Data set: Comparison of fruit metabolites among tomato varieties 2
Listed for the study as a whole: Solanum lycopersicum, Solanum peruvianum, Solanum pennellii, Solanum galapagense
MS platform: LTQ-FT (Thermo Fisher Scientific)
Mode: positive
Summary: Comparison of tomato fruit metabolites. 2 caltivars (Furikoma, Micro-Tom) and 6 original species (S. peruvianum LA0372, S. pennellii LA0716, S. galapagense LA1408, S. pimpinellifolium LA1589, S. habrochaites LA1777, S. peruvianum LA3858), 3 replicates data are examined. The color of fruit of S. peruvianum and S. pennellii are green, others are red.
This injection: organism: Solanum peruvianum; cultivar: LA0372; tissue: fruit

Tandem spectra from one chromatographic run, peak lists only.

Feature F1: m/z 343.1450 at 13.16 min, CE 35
strong (>30%): 181.0776 180.0893
weak (<5%): 325.1310 228.1549

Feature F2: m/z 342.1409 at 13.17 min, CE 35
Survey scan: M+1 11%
strong (>30%): 180.0804

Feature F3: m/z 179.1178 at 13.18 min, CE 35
strong (>30%): 161.1241 158.0493 151.0469 147.1247 138.0110 137.1638 133.1693
medium (5-30%): 167.1356 162.0723 149.1538 143.1567 135.0480 123.0895 119.1175

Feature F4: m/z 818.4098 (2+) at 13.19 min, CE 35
strong (>30%): 1164.5135 786.6172 778.0347 736.5077 680.0546
medium (5-30%): 1358.5322 1221.5688 1165.5771 1065.5139 994.3659 801.5312 744.4103 722.4966 666.1105

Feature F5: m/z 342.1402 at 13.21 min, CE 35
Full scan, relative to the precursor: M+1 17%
strong (>30%): 180.1204
weak (<5%): 274.1493

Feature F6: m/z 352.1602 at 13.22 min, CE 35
strong (>30%): 334.2567 190.1563 151.0483 150.1647
medium (5-30%): 333.6556 325.2009 320.8722 308.1560 306.0340 290.2860 203.0942 202.0425 184.0862 159.0594

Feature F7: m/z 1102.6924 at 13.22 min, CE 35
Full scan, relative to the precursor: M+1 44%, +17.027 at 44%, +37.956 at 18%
strong (>30%): 1084.5397 666.2341 665.2532
medium (5-30%): 1044.3042 893.3907 892.5051 835.3323 648.3219 647.3727 608.4027 607.2229 487.2162 486.2019 485.1694

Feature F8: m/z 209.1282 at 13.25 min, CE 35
strong (>30%): 193.0166 192.0315 191.0781 163.0381
medium (5-30%): 200.1804 181.1768 179.9819 177.1039 167.9095 167.1065 165.1458 138.1253 135.1240 111.1118

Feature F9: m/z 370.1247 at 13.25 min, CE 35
strong (>30%): 208.1103
medium (5-30%): 176.0632

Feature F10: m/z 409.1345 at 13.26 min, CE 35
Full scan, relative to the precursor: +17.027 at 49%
strong (>30%): 397.7491 391.2262 342.2670 318.6677 291.2772 244.1945 226.1831 147.1506
medium (5-30%): 378.3357 349.1686 320.8342 277.0837 247.1682 224.0481

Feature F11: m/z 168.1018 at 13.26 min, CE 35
strong (>30%): 151.0421

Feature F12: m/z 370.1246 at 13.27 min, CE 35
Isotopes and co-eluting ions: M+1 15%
strong (>30%): 208.0915
medium (5-30%): 176.0583

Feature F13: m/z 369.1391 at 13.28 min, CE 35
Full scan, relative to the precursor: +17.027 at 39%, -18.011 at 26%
strong (>30%): 208.1008
medium (5-30%): 327.2140 176.1258
weak (<5%): 351.0733 338.1872 328.3111 237.1632

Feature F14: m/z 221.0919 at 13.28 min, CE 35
strong (>30%): 204.1124

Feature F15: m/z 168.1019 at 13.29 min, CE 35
strong (>30%): 151.0853

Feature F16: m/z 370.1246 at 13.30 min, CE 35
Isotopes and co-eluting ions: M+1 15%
strong (>30%): 208.0879
medium (5-30%): 176.1154

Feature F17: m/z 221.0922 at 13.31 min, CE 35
strong (>30%): 204.0774

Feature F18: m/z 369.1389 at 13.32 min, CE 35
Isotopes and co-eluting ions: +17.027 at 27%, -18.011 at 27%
strong (>30%): 208.2228
medium (5-30%): 351.1574 328.3825 327.2625 237.1808 176.1788
weak (<5%): 340.6877 324.9536 323.2267 299.0926 284.1072 279.1319 269.1631 266.9518

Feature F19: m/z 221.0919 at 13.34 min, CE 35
strong (>30%): 204.0563

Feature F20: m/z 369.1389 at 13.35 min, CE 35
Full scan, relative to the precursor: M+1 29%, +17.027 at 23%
strong (>30%): 208.0990
medium (5-30%): 176.0798

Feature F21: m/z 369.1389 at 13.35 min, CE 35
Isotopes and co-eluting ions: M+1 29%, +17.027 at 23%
strong (>30%): 359.8261 351.1985 328.2508 327.0650 237.0517 208.1756
medium (5-30%): 346.1783 337.0897 331.0933 310.1788 308.9969 200.9023 176.0216 147.1952

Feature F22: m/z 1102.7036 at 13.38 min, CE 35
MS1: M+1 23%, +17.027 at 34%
strong (>30%): 1084.6238 666.3148 665.2643
medium (5-30%): 1044.3722 971.5405 893.2963 892.3578 648.1983 647.2252 608.2570 607.3422 486.2269 485.3235 339.3732

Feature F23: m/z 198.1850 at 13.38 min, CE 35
strong (>30%): 180.0710 107.0776 97.0897 93.0706 81.1028
medium (5-30%): 181.0446 163.2068 156.1369 139.1266 135.1460 128.1167 109.1352 71.0540 67.0206

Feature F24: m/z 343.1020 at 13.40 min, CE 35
strong (>30%): 325.1965 181.0750
medium (5-30%): 334.1260 328.6712 311.0764 297.2212 280.1035 275.1332 274.0767 252.2719 243.2986 230.1889 180.2169 138.9337

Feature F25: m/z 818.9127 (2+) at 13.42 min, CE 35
strong (>30%): 1164.4694 786.6185 777.7809 736.4725
medium (5-30%): 1221.4966 1165.4966 1065.4517 801.5432 787.4750 778.4872 688.0114 680.5078 679.7781 666.0979

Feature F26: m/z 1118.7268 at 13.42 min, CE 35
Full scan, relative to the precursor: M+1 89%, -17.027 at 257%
strong (>30%): 848.7590

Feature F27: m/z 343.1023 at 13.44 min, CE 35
strong (>30%): 325.0575 275.1110 181.0727
medium (5-30%): 334.4073 331.1641 326.2036 323.0999 322.1701 302.1777 281.0331 280.1658 278.2427 274.0627 228.0277

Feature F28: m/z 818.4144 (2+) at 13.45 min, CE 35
strong (>30%): 1164.5304 786.5518 777.9918 736.5011 679.7554
medium (5-30%): 1221.5197 1165.6259 1065.3545 994.3505 722.6356 680.4467 665.7722 571.3316 472.3118

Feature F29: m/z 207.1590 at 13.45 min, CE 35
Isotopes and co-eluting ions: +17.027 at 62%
strong (>30%): 151.0802 145.0774 133.1371
medium (5-30%): 189.1259 176.1075
weak (<5%): 178.9858 174.9917 161.1210 101.0225

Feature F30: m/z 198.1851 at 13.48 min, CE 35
strong (>30%): 114.1528 111.0646 107.1052 97.1236 95.0745 83.0372 69.1013
medium (5-30%): 180.2160 156.1637 135.1335 128.1242 109.1109 72.0695 71.1003

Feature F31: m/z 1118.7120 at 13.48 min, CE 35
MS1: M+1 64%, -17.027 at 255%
strong (>30%): 1100.1075

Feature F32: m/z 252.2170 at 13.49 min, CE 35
strong (>30%): 234.1010 207.0557
medium (5-30%): 236.1183 235.1152 228.9600 216.2206 211.0983 188.1487 151.0838 120.0584
weak (<5%): 230.8111 217.1093 192.0823 86.0727

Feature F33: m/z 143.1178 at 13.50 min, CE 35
strong (>30%): 124.9995 102.0701
medium (5-30%): 115.0871
weak (<5%): 113.0842 85.1199

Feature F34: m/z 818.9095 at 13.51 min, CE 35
strong (>30%): 786.6579 736.5036 680.1054
medium (5-30%): 801.9205 801.1588 787.6492 778.4327 777.8008 744.5800 737.4150 722.5958 687.7787 666.0051 472.2873

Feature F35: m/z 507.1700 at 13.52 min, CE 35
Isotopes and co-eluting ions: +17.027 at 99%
strong (>30%): 488.9130 461.5380 394.9719 386.2254 344.9281 326.7042 283.1626 264.2236
medium (5-30%): 489.8968 463.0831 460.7906 402.2352 355.7355 265.1930

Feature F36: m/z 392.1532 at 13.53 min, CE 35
strong (>30%): 374.2127 195.1131
medium (5-30%): 384.1283 383.1612 347.4267 310.0861 230.0264 211.8028 153.1547 149.0414
weak (<5%): 324.0967 303.0645 279.9194 129.1726

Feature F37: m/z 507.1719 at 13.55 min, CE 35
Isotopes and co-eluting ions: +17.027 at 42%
strong (>30%): 498.1130 489.0779 483.9365 349.1362 327.3019 183.0861
medium (5-30%): 475.9310 443.1716 433.2353 407.1656 400.3393 288.9382 283.0198 144.0713

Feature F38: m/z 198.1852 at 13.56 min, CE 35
strong (>30%): 180.1089 95.0678 93.0872 83.0915
medium (5-30%): 181.1406 163.1423 142.1242 139.1720 135.1744 125.1205 124.1524 109.1114 105.0415 86.0697

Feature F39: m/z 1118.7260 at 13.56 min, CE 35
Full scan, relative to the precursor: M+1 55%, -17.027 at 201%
strong (>30%): 1020.7817 537.0239 486.1118

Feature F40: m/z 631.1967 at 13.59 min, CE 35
strong (>30%): 469.0524
medium (5-30%): 349.1942 307.0693
weak (<5%): 616.7682 586.6518 549.5374 451.1254 402.9646 289.1854

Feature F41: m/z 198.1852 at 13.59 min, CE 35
strong (>30%): 180.1764 121.0675 114.1230 111.1385 97.0780 95.0725 93.1290 83.0679 81.0968
medium (5-30%): 163.2060 135.0487 125.1255 110.0858 72.0617

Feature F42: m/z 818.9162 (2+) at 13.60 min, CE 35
strong (>30%): 1165.5237 1164.5016 787.0220 786.3709 778.5059 777.7816 737.1420 736.3221 680.0507 665.9955
medium (5-30%): 1221.4823 1065.4481 801.4940 744.5762

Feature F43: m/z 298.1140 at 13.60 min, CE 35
strong (>30%): 166.1944 152.0581
weak (<5%): 280.1916

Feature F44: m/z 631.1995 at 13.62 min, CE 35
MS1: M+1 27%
strong (>30%): 469.0238
medium (5-30%): 307.0911 289.0580
weak (<5%): 521.0784 451.1338 419.1016 260.9044

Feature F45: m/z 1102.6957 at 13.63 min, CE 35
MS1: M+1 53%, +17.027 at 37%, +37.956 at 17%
strong (>30%): 1084.5061 666.2080 665.2357
medium (5-30%): 1044.4299 971.4670 893.5035 892.3734 648.2969 647.2734 486.2064 485.2811 339.2477
weak (<5%): 970.5985 487.1586

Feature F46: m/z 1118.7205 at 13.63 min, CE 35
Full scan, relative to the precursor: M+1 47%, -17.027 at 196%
strong (>30%): 1081.8103 357.1241
medium (5-30%): 1084.2335 986.4658 666.1603

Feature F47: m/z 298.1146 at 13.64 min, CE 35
strong (>30%): 152.0669
medium (5-30%): 166.1819
weak (<5%): 280.1286

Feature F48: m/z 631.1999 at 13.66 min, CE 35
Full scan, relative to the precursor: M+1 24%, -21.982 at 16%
strong (>30%): 469.0649 307.2031
medium (5-30%): 450.7980
weak (<5%): 612.9540 499.1465 436.2009 433.1768 349.0159 288.9727

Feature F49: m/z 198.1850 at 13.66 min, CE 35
strong (>30%): 180.1584 128.1686 125.1558 121.0675 114.1166 100.0803 79.0640 69.0628
medium (5-30%): 181.2251 170.1499 163.1660 156.1894 152.0368 124.0660

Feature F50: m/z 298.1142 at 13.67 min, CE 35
strong (>30%): 152.0674
medium (5-30%): 280.0291 166.1963
weak (<5%): 288.8722

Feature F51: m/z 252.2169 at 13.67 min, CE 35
strong (>30%): 207.1116
medium (5-30%): 234.0857 210.9562
weak (<5%): 244.2387 235.1562 229.1090 222.0825 188.0139 182.1656 136.1135

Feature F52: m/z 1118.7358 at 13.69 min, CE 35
strong (>30%): 1100.1531 1060.1912 325.9126
medium (5-30%): 662.1564 430.2482

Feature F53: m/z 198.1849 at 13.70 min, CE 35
strong (>30%): 180.1162 121.1096 114.1193 111.1299 97.0040
medium (5-30%): 181.1557 170.1210 163.1451 135.1345 125.0541 124.1123 123.1609 109.1166 86.1199

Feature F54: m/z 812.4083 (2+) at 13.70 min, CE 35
strong (>30%): 789.4426 737.9866 737.1090 681.4017 680.5528
medium (5-30%): 1223.6914 1167.5154 1166.4902 1165.6423 1066.4186 794.5078 723.9694 667.0997 666.1631

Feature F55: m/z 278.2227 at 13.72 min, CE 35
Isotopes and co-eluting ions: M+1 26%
strong (>30%): 261.2031 207.1873
weak (<5%): 190.1554

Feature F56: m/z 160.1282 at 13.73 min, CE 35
strong (>30%): 142.1339 126.1291
medium (5-30%): 151.0507 148.0122 139.0299 128.1088 119.0048 113.9964
weak (<5%): 132.0797 115.9621 109.0135 97.9578

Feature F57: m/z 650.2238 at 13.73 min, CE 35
strong (>30%): 487.9666 308.0417
medium (5-30%): 470.1644
weak (<5%): 521.2214 358.9814 233.0670

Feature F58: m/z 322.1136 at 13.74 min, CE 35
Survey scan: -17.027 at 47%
strong (>30%): 304.9583
medium (5-30%): 304.3186 286.8081 143.1013
weak (<5%): 269.0659 125.1568

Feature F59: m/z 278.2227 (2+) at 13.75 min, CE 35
strong (>30%): 261.2313
medium (5-30%): 207.1737
weak (<5%): 190.1849

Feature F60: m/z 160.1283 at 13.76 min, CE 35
strong (>30%): 151.0635 142.1436 119.1123
medium (5-30%): 132.0436 130.1175 118.0626
weak (<5%): 125.1046 115.1225 109.1338 77.0909 75.9610
